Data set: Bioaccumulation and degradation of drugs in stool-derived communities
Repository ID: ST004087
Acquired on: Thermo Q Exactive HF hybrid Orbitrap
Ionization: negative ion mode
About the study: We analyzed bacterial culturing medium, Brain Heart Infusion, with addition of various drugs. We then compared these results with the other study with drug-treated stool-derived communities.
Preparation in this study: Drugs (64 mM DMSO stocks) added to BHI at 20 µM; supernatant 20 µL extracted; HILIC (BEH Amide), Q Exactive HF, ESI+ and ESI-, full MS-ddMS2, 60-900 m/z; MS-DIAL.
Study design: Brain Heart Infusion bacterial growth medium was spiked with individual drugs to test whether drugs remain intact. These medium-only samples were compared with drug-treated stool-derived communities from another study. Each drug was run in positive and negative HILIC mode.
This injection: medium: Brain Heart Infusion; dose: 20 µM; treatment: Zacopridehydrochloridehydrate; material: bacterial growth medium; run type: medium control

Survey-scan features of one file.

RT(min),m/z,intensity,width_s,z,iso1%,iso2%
2.58,201.051,5.0e5,2,-,-,-
2.58,202.108,4.7e5,4,-,-,-
2.58,127.628,4.6e5,2,-,-,-
2.58,128.443,4.6e5,2,-,-,-
2.58,242.078,4.4e5,3,-,-,-
2.58,341.183,3.7e5,2,-,-,-
2.58,278.115,3.4e5,1,-,-,-
2.58,352.151,3.3e5,3,-,-,-
2.58,117.928,3.3e5,3,-,-,-
2.58,217.178,3.1e5,3,-,-,-
2.58,167.020,3.0e5,1,-,-,-
2.58,379.172,2.9e5,2,-,-,-
2.58,125.024,2.7e5,4,-,-,-
2.58,98.024,2.5e5,4,-,-,-
2.58,415.220,2.3e5,4,-,-,-
2.58,626.317,2.1e5,2,-,-,-
2.59,175.024,1.5e6,2,-,-,-
2.59,293.114,1.4e6,2,-,-,-
2.59,177.040,1.3e6,4,-,-,-
2.59,328.115,1.2e6,2,-,-,-
2.59,344.183,1.1e6,2,-,-,-
2.59,115.003,8.9e5,2,-,-,-
2.59,279.099,7.2e5,2,-,-,-
2.59,205.035,6.7e5,2,-,-,-
2.59,280.989,6.1e5,2,-,-,-
2.59,416.131,4.4e5,4,-,-,-
2.59,393.188,3.2e5,4,-,-,-
2.59,95.013,2.9e5,3,-,-,-
2.59,443.179,2.9e5,5,-,-,-
2.59,445.230,2.4e5,4,-,-,-
2.59,85.028,1.4e6,2,-,-,-
2.59,440.251,1.4e6,2,1,31,-
2.59,129.018,1.3e6,2,-,-,-
2.59,583.310,1.3e6,2,1,15,-
2.59,301.152,1.1e6,3,-,-,-
2.59,190.280,1.1e6,2,-,-,-
2.59,191.763,1.1e6,2,-,-,-
2.59,354.131,9.9e5,2,-,-,-
2.59,112.011,8.4e5,2,-,-,-
2.59,470.190,6.5e5,2,-,-,-
2.59,259.007,6.0e5,2,-,-,-
2.59,271.990,4.5e5,2,-,-,-
2.59,114.055,3.9e5,5,-,-,-
2.59,264.110,3.7e5,3,-,-,-
2.59,111.029,3.3e5,2,-,-,-
2.59,154.998,3.1e5,1,-,-,-
2.59,110.986,2.9e5,2,-,-,-
2.59,217.112,2.3e5,2,-,-,-
2.59,413.204,1.7e5,4,-,-,-
2.60,666.348,1.1e6,2,1,46,-
2.60,186.040,1.0e6,2,-,-,-
2.60,704.309,6.0e5,2,-,-,-
2.60,275.089,4.2e5,2,-,-,-
2.60,132.066,4.0e5,2,-,-,-
2.60,439.220,3.9e5,2,-,-,-
2.60,405.029,2.9e5,2,-,-,-
2.60,335.146,2.8e5,3,-,-,-
2.61,188.092,1.3e6,3,-,-,-
2.61,447.192,1.2e6,3,1,17,-
2.61,205.065,1.1e6,2,-,-,-
2.61,640.332,1.0e6,2,1,31,-
2.61,353.156,6.9e5,2,-,-,-
2.61,292.130,6.2e5,2,-,-,-
2.61,228.062,5.6e5,3,-,-,-
2.61,774.333,5.4e5,3,-,-,-
2.61,241.080,3.1e5,2,-,-,-
2.61,576.235,7.0e5,2,1,29,-
2.61,435.200,5.0e5,2,-,-,-
2.61,104.034,4.6e5,3,-,-,-
2.61,286.104,4.3e5,3,-,-,-
2.61,129.102,4.1e5,2,-,-,-
2.61,159.040,2.9e5,2,-,-,-
2.61,327.118,2.6e5,2,-,-,-
2.61,399.273,2.5e5,3,-,-,-
2.61,371.194,1.8e5,3,-,-,-
2.61,115.039,1.7e5,2,-,-,-
2.61,385.257,1.4e5,2,-,-,-
2.62,351.105,7.5e5,2,-,-,-
2.62,185.056,6.0e5,2,-,-,-
2.62,261.073,5.7e5,2,-,-,-
2.62,329.060,5.2e5,2,-,-,-
2.62,407.167,4.0e5,2,-,-,-
2.62,283.055,2.5e5,2,-,-,-
2.62,153.066,2.4e5,2,-,-,-
2.62,233.078,2.3e5,2,-,-,-
2.62,60.765,1.8e5,2,-,-,-
2.62,359.055,1.8e5,3,-,-,-
2.62,312.120,1.7e5,2,-,-,-
2.62,171.077,1.5e5,2,-,-,-
2.63,431.142,1.0e6,2,-,-,-
2.63,475.205,8.1e5,2,-,-,-
2.63,433.194,5.6e5,2,-,-,-
2.63,250.094,3.5e5,5,-,-,-
2.63,64.783,2.6e5,3,-,-,-
2.63,373.123,2.5e5,2,-,-,-
2.63,406.183,2.5e5,4,-,-,-
2.63,64.782,2.4e5,3,-,-,-
2.63,245.078,2.1e5,8,-,-,-
2.63,327.131,1.8e5,3,-,-,-
2.63,141.066,1.8e5,2,-,-,-
2.63,366.215,1.5e5,3,-,-,-
2.64,275.071,7.1e5,3,1,23,-
2.64,331.113,5.9e5,3,-,-,-
2.64,576.271,5.6e5,2,-,-,-
2.64,319.171,4.5e5,4,-,-,-
2.64,854.428,4.2e5,3,1,62,-
2.64,277.123,3.1e5,3,-,-,-
2.64,165.075,1.9e5,12,-,-,-
2.64,245.183,1.9e5,2,-,-,-
2.64,327.168,1.7e5,5,-,-,-
2.64,218.116,1.5e5,2,-,-,-
2.64,395.131,8.2e5,3,-,-,-
2.64,435.246,4.5e5,2,-,-,-
2.64,372.139,1.6e5,3,-,-,-
2.65,353.049,4.3e5,3,-,-,-
2.65,242.126,4.2e5,2,-,-,-
2.65,439.193,4.0e5,2,-,-,-
2.65,163.024,3.1e5,3,-,-,-
2.65,468.220,2.9e5,4,-,-,-
2.65,462.257,1.8e5,2,-,-,-
2.66,156.066,1.2e6,3,-,-,-
2.66,315.093,1.1e6,2,-,-,-
2.66,438.209,1.1e6,2,-,-,-
2.66,209.066,9.3e5,4,-,-,-
2.66,436.157,8.9e5,2,-,-,-
2.66,332.183,6.1e5,2,-,-,-
2.66,355.199,5.8e5,3,-,-,-
2.66,310.097,3.4e5,4,-,-,-
2.66,215.115,3.1e5,2,-,-,-
2.66,171.040,3.1e5,2,-,-,-
2.66,364.199,2.3e5,2,-,-,-
2.66,219.051,2.3e5,2,-,-,-
2.66,389.130,2.1e5,2,-,-,-
2.66,398.204,1.7e5,5,-,-,-
2.66,360.178,1.6e6,3,-,-,-
2.66,229.046,1.5e6,2,-,-,-
2.66,87.008,1.4e6,2,-,-,-
2.66,227.104,1.4e6,3,-,-,-
2.66,348.123,1.3e6,2,1,11,-
2.66,626.298,1.1e6,2,1,39,-
2.66,281.114,1.1e6,2,-,-,-
2.66,387.060,8.7e5,3,-,-,-
2.66,458.188,8.2e5,3,-,-,-
2.66,130.061,8.0e5,2,-,-,-
2.66,354.141,7.6e5,2,-,-,-
2.66,383.167,7.4e5,2,-,-,-
2.66,329.183,7.2e5,3,-,-,-
2.66,131.034,6.9e5,2,-,-,-
2.66,144.029,6.7e5,2,-,-,-
2.66,265.094,6.3e5,2,-,-,-
2.66,371.266,6.1e5,4,-,-,-
2.66,454.204,5.2e5,2,-,-,-
2.66,424.032,4.6e5,2,-,-,-
2.66,417.199,4.5e5,8,-,-,-
2.66,314.100,4.5e5,2,-,-,-
2.66,375.189,4.2e5,5,-,-,-
2.66,284.045,4.2e5,2,-,-,-
2.66,89.779,3.7e5,2,-,-,-
2.66,89.781,3.7e5,2,-,-,-
2.66,275.089,3.7e5,3,-,-,-
2.66,443.215,3.5e5,3,-,-,-
2.66,529.263,3.2e5,2,-,-,-
2.66,447.210,3.1e5,2,-,-,-
2.66,223.028,3.1e5,2,-,-,-
2.66,401.205,2.9e5,5,-,-,-
2.66,218.103,2.9e5,3,-,-,-
2.66,202.035,2.8e5,3,-,-,-
2.66,510.231,2.5e5,2,-,-,-
2.66,261.979,2.4e5,2,-,-,-
2.66,247.044,2.2e5,2,-,-,-
2.66,438.236,2.2e5,2,-,-,-
2.66,111.030,1.7e5,7,-,-,-
2.66,272.089,1.6e5,3,-,-,-
2.67,116.928,1.6e6,8,-,-,-
2.67,230.067,1.5e6,2,-,-,-
2.67,278.125,1.4e6,3,-,-,-
2.67,316.115,1.4e6,2,-,-,-
2.67,278.981,1.2e6,3,-,-,-
2.67,330.077,9.5e5,3,-,-,-
2.67,262.087,9.1e5,2,-,-,-
2.67,196.072,9.1e5,2,-,-,-
2.67,410.131,8.5e5,2,-,-,-
2.67,522.231,6.7e5,2,-,-,-
2.67,191.003,5.9e5,4,-,-,-
2.67,431.215,4.8e5,3,-,-,-
2.67,179.730,4.4e5,2,-,-,-
2.67,338.136,4.4e5,3,-,-,-
2.67,349.162,4.2e5,12,-,-,-
2.67,357.251,4.0e5,3,-,-,-
2.67,131.045,3.8e5,2,-,-,-
2.67,440.080,3.6e5,2,-,-,-
2.67,243.018,3.3e5,2,-,-,-
2.67,410.178,3.3e5,2,-,-,-
2.67,473.225,2.8e5,5,-,-,-
2.67,476.236,2.6e5,2,-,-,-
2.67,385.173,2.6e5,2,-,-,-
2.67,486.257,2.5e5,3,-,-,-
2.67,472.241,2.2e5,7,-,-,-
2.67,261.088,2.1e5,2,-,-,-
2.67,198.970,1.9e5,2,-,-,-
